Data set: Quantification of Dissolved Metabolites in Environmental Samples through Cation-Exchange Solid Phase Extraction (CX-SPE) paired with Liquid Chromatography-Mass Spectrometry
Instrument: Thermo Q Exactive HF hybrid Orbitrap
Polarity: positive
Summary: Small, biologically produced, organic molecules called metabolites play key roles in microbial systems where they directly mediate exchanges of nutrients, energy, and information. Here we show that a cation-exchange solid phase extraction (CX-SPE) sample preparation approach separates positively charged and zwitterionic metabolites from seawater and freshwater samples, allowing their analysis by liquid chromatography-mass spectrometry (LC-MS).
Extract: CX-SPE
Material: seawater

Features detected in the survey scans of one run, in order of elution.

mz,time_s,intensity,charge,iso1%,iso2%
227.184,45,2.2e4,-,-,-
220.169,45,2.1e4,-,-,-
384.978,45,1.9e4,-,-,-
170.129,45,1.8e4,-,-,-
111.081,46,2.1e4,-,-,-
163.123,46,2.0e4,-,-,-
234.185,46,1.9e4,-,-,-
165.139,46,1.8e4,-,-,-
198.112,46,1.7e4,-,-,-
422.203,46,1.7e4,-,-,-
456.027,47,7.2e4,-,-,-
416.215,47,2.1e4,-,-,-
113.046,47,1.8e4,-,-,-
97.992,47,1.7e4,-,-,-
184.170,47,1.6e4,-,-,-
416.373,47,1.5e4,-,-,-
245.079,48,1.8e4,-,-,-
209.013,49,2.2e4,-,-,-
410.184,50,2.6e4,-,-,-
182.190,50,2.0e4,-,-,-
182.118,50,1.9e4,-,-,-
245.096,50,1.9e4,-,-,-
108.056,50,1.9e4,-,-,-
273.146,50,1.7e4,-,-,-
100.040,50,1.5e4,-,-,-
397.974,51,6.4e4,-,-,-
229.118,51,3.3e4,-,-,-
108.045,51,3.1e4,-,-,-
578.274,51,2.6e4,-,-,-
613.246,51,2.3e4,-,-,-
212.165,51,2.0e4,-,-,-
210.185,51,2.0e4,-,-,-
227.342,51,1.9e4,-,-,-
167.118,51,1.7e4,-,-,-
222.149,51,1.6e4,-,-,-
138.055,51,1.6e4,-,-,-
105.045,52,1.2e5,-,-,-
107.061,52,5.5e4,-,-,-
407.050,52,3.1e4,-,-,-
506.206,52,3.0e4,-,-,-
229.199,52,2.7e4,-,-,-
194.129,52,2.2e4,-,-,-
132.056,52,2.0e4,-,-,-
226.108,52,2.0e4,-,-,-
218.211,52,1.9e4,-,-,-
158.118,52,1.7e4,-,-,-
382.201,53,2.6e4,-,-,-
474.144,53,1.7e4,-,-,-
302.223,53,1.6e4,-,-,-
357.967,54,1.9e4,-,-,-
136.994,54,1.7e4,-,-,-
128.071,54,1.5e4,-,-,-
107.086,54,1.5e4,-,-,-
89.060,55,1.6e4,-,-,-
313.143,55,1.6e4,-,-,-
240.233,56,1.8e4,-,-,-
180.113,58,1.8e4,-,-,-
391.190,59,2.1e4,-,-,-
382.201,59,2.1e4,-,-,-
88.059,59,1.7e4,-,-,-
381.110,59,1.7e4,-,-,-
136.112,59,1.7e4,-,-,-
302.305,60,3.6e4,-,-,-
258.156,60,2.1e4,-,-,-
318.300,60,2.0e4,-,-,-
227.183,60,1.9e4,-,-,-
216.124,60,1.8e4,-,-,-
106.066,60,1.7e4,-,-,-
130.065,60,1.6e4,-,-,-
413.988,61,8.2e4,-,-,-
164.007,61,4.3e4,-,-,-
211.293,61,3.1e4,-,-,-
399.972,61,2.7e4,-,-,-
421.234,61,2.3e4,-,-,-
452.322,61,2.2e4,-,-,-
252.025,61,2.1e4,-,-,-
227.333,61,2.1e4,-,-,-
124.112,61,2.0e4,-,-,-
71.050,61,1.8e4,-,-,-
370.186,61,1.6e4,-,-,-
137.082,62,2.0e4,-,-,-
181.109,62,2.0e4,-,-,-
82.946,62,1.9e4,-,-,-
158.081,62,1.9e4,-,-,-
255.207,62,1.9e4,-,-,-
170.027,62,1.8e4,-,-,-
294.033,62,3.9e4,-,-,-
493.327,62,2.0e4,-,-,-
119.086,62,1.9e4,-,-,-
308.197,62,1.8e4,-,-,-
217.089,62,1.7e4,-,-,-
251.985,62,1.7e4,-,-,-
329.171,62,1.6e4,-,-,-
107.086,62,1.6e4,-,-,-
370.234,62,1.5e4,-,-,-
315.301,63,3.2e4,-,-,-
289.176,63,1.6e4,-,-,-
227.139,64,2.8e4,-,-,-
164.107,64,2.2e4,-,-,-
169.097,64,2.0e4,-,-,-
